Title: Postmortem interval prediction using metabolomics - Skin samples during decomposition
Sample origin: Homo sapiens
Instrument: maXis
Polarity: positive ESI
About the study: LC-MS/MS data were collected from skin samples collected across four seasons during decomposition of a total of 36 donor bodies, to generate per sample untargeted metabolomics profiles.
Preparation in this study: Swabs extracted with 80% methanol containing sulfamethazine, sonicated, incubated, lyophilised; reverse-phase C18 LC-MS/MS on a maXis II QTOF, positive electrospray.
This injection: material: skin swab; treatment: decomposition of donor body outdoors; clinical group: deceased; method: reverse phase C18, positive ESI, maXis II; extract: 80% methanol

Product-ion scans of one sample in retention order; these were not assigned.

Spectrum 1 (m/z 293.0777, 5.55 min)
293.0805 999
203.0731 193
285.0509 188
291.2019 183
149.0671 175
123.1137 172
125.0950 164
163.1112 151
149.0028 148
201.0343 143

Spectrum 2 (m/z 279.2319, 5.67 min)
279.2359 999
263.2407 213
245.2220 209
173.1363 170
147.1085 168
149.0267 168
139.0943 140
127.1159 131
163.1485 129
109.0969 123

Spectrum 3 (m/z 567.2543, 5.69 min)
337.1070 999
338.0980 148
565.3683 113
177.1075 85
337.0407 74
564.3833 58
89.0634 57
365.1426 54
565.3123 54
565.2798 47

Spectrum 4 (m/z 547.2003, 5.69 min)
337.1010 999
338.1101 176
545.3615 134
233.0766 108
545.1678 29
166.0723 25
339.0989 25
255.2424 22
545.1987 21
420.2448 20

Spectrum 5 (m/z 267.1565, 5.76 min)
267.1547 999
251.1951 191
262.0894 160
249.1822 115
252.1545 96
187.1489 82
171.0065 80
97.0588 79
181.1248 75
250.1334 75

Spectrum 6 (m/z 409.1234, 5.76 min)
277.2217 999
253.1398 839
407.2446 808
292.1558 744
407.2841 733
295.2152 648
121.0951 637
263.1037 627
394.2798 627
133.0858 616

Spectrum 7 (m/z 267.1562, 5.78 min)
267.1543 999
105.0366 308
211.0733 240
209.1389 185
98.9842 167
203.1457 158
233.1879 156
251.1945 156
81.0722 143
157.0506 132

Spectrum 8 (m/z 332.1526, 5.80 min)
149.0611 999
150.0652 135
105.0339 114
295.2137 84
149.0125 73
140.1145 61
143.1152 61
289.1576 60
111.1192 59
330.3033 58

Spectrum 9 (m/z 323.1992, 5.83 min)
136.9995 999
211.0710 782
267.1287 640
249.1233 237
155.0001 151
307.2204 144
112.9904 139
149.0608 130
284.9767 130
279.2195 122

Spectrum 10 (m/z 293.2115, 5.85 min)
277.2104 999
247.2049 452
259.1958 352
275.1752 348
153.0571 335
179.1469 295
261.2306 291
181.1253 287
291.1830 282
137.0646 243

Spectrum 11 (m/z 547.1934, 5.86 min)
337.1058 999
233.0779 160
261.1099 108
338.1073 94
545.3223 47
545.3567 35
527.3319 34
189.1067 30
277.2250 26
147.1249 26

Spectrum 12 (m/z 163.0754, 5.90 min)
163.0792 999
105.0357 371
91.0525 25
107.0814 12

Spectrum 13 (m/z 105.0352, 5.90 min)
105.0322 999
103.0587 70

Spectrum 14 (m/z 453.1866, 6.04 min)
453.1862 999
331.1515 107
332.1461 47
451.2574 36
179.0042 34
143.0980 30
417.2448 28
435.2971 25
223.1215 23
215.1020 22

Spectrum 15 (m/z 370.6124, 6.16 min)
163.0772 999
105.0331 371
368.1368 162
164.0853 105
351.2292 96
235.0025 90
368.0843 89
317.0090 86
162.9832 80
183.1433 80

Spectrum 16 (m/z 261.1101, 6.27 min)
261.1103 999
122.0707 28
201.1632 24
227.1503 24
105.0616 21
245.2251 21
153.1302 19
186.0908 14

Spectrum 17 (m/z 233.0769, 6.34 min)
233.0780 999
215.1352 40
173.0891 38
93.0715 35
105.0250 29
185.0469 18
132.9744 9

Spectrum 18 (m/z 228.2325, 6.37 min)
228.2310 999
111.0831 120
127.0832 88
210.1626 79
135.0790 70
149.0662 69
211.0360 69
97.0986 61
209.1133 53
191.1437 48

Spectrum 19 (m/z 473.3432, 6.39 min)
473.3406 999
89.0613 67
455.3058 53
231.0793 38
85.0973 38
177.1072 38
456.3302 38
471.2834 37
427.3148 35
233.0795 29

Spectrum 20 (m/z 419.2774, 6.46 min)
419.2763 999
163.0708 125
239.1467 60
164.0801 39
105.0373 33
163.0305 27
365.1793 27
155.1125 22
125.1126 22
111.0463 21

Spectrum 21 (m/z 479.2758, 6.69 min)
479.2743 999
219.0048 908
349.1405 389
405.2073 380
423.2090 201
137.0018 159
275.0688 152
193.0590 137
200.9966 137
293.0734 134

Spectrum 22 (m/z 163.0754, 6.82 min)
163.0744 999
105.0336 128

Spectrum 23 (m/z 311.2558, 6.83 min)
311.2544 999
265.1573 24
111.1136 23
248.2451 17
233.2674 17
107.0585 15
309.2136 15
149.0574 15
249.1956 15
109.1029 14

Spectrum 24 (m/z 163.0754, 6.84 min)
163.0786 999
105.0291 243
113.0730 46

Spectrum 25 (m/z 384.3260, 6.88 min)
122.0974 999
105.0654 727
218.1545 474
246.1828 318
245.2251 282
109.0974 227
207.1680 217
176.1023 208
149.0717 195
204.1429 191

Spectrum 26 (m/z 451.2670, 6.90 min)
451.2683 999
435.3456 72
435.3761 45
197.2245 44
253.1364 38
109.0596 37
449.2187 37
187.1334 31
449.2757 30
133.0832 29

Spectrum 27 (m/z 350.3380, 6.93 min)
350.3404 999
333.2984 116
151.0985 113
170.1542 42
88.1155 41
348.2618 32
184.1635 31
97.1006 27
133.0869 27
303.2242 26

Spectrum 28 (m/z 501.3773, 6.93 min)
501.3751 999
498.2778 169
499.2711 83
291.1903 25
481.3409 22
193.1524 22
499.3858 21
368.1410 20
499.3525 18
231.1500 17

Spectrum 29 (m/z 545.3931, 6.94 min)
337.1023 999
543.3720 418
338.1042 332
201.1538 307
373.2383 234
525.3630 232
133.0679 224
111.0723 179
299.2471 179
424.0475 176

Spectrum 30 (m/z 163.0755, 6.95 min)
163.0718 999
105.0326 239
106.0391 233
104.9844 74
121.1024 44

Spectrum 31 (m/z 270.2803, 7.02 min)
270.2794 999
229.2127 66
229.1692 65
237.2241 64
200.1994 60
95.0918 56
253.1860 55
163.1482 52
242.2437 50
187.1534 45

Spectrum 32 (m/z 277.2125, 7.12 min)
277.2085 999
149.0288 88
153.1068 79
275.2160 65
219.9046 62
248.1414 51
219.2116 49
263.0750 29

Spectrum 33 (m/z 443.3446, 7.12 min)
441.3029 999
441.3377 890
425.3061 786
233.0721 737
441.2551 655
299.1422 579
315.0866 551
149.0638 540
271.2105 540
243.1294 524

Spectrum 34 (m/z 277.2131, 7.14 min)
277.2099 999
216.0839 152
123.1166 116
259.1744 109
167.0779 94
273.7233 63

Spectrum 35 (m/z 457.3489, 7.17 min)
457.3513 999
245.1570 317
455.3564 99
439.3664 84
440.3358 59
273.0967 56
397.3619 56
312.2096 54
455.2971 54
367.2921 52

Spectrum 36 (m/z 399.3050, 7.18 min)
399.3040 999
397.2980 105
379.3290 95
122.0997 83
397.2286 71
380.3339 66
382.3887 60
324.2795 59
163.0740 55
239.2166 55

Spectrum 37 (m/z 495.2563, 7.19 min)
495.2542 999
439.1904 268
493.3229 172
440.2002 102
383.1299 95
327.0562 54
493.2613 54
479.3938 40
196.1425 36
441.1999 35

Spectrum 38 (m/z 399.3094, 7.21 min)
399.3138 999
122.1008 117
397.3373 70
95.0458 65
156.0839 59
123.0509 57
173.1255 54
274.1826 52
167.1255 51
263.1443 47

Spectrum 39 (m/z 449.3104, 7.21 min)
447.2326 999
447.3213 780
415.2886 678
387.3173 656
239.1257 613
109.1012 547
264.1976 452
274.1653 416
287.0879 416
239.1494 401

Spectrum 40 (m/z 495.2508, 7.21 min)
493.3249 999
439.2004 160
383.0988 143
493.1638 142
287.2032 138
383.1423 95
493.2420 95
440.1631 91
133.1036 90
441.1730 87

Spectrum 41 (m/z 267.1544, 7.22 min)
267.1556 999
187.1116 95
99.0491 87
265.1573 72

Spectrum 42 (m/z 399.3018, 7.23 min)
337.1092 999
219.1384 736
123.1143 715
152.1340 704
379.3020 694
384.2046 641
163.0465 599
397.2965 599
161.0875 589
397.2576 568

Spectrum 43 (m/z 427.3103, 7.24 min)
427.3093 999
339.2710 84
348.7219 84
381.3318 78
269.1373 69
409.3450 68
211.1198 64
391.3698 64
177.1639 62
166.0855 61

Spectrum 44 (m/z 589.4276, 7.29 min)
589.4295 999
587.3063 241
411.3626 74
317.1733 68
248.2295 62
587.4031 61
214.9773 55
571.4175 55
381.2395 54
433.2307 54

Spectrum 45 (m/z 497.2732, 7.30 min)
497.2736 999
495.2542 432
441.2110 216
385.1433 103
441.1753 86
479.3895 79
495.3388 66
365.1919 50
495.3828 50
393.1785 47

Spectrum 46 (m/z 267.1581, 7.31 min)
267.1545 999
249.1433 288
199.1425 103
236.1462 58

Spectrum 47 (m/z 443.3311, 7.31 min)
443.3350 999
441.3339 238
233.0856 188
441.3128 154
425.3234 151
441.2707 132
179.0716 126
428.3326 122
251.1796 120
245.2154 108

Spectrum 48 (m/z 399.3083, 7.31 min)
399.3081 999
105.0678 151
397.2783 146
380.3252 130
384.3127 120
384.3347 105
397.3394 96
397.3235 88
379.3194 84
229.2347 83

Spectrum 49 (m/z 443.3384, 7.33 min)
441.3267 999
315.0909 685
427.3469 370
233.0862 340
193.2106 336
283.2120 306
425.3483 306
129.0929 293
279.1732 289
160.0985 267

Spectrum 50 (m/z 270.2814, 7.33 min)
270.2819 999
229.1854 112
135.0910 111
187.1433 102
156.0958 99
172.1228 61
252.2352 55
251.1779 31

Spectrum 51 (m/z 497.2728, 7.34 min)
495.2530 999
497.2798 629
261.1224 259
365.1950 234
295.2327 192
495.3351 175
441.2124 168
495.3656 160
311.2613 155
439.1946 133

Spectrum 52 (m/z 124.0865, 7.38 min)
124.0868 999
83.0647 102

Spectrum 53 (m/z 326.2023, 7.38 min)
326.2039 999
83.0861 149
269.1495 133
109.0995 129
163.0857 118
97.1049 116
123.0793 114
157.1268 111
296.9717 109
307.2455 109

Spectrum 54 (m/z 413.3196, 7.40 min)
413.3181 999
411.3763 212
109.1086 184
393.3338 184
411.3253 180
204.1818 170
161.1311 149
283.1497 125
88.1059 119
133.0800 115

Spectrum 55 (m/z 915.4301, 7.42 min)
601.3110 999
602.3099 297
315.0948 100
603.3160 75
259.0335 60
527.2413 52
499.2433 36
545.2496 33
601.1658 31

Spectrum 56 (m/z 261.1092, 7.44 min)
261.1070 999
183.1555 69

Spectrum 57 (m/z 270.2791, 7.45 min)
270.2790 999
251.2200 304
230.2092 292
115.0773 276
155.0894 256
95.0869 248
181.1503 240
147.1167 212
157.1012 200
172.1410 196

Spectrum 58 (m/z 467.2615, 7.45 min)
467.2612 999
365.1884 98
465.3310 85
447.3627 82
284.1772 78
163.0783 72
401.3591 69
177.1240 68
293.2027 68
450.3126 68

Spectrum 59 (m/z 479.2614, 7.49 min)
479.2606 999
477.3358 113
424.1943 103
258.1878 94
423.2069 90
477.2505 89
141.0703 81
275.0951 79
384.1428 79
201.1597 78

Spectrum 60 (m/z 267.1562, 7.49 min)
267.1558 999
107.0809 154
251.2348 140
95.0418 125
205.1001 123
250.1127 118
98.9876 99
250.1469 97
177.1808 31
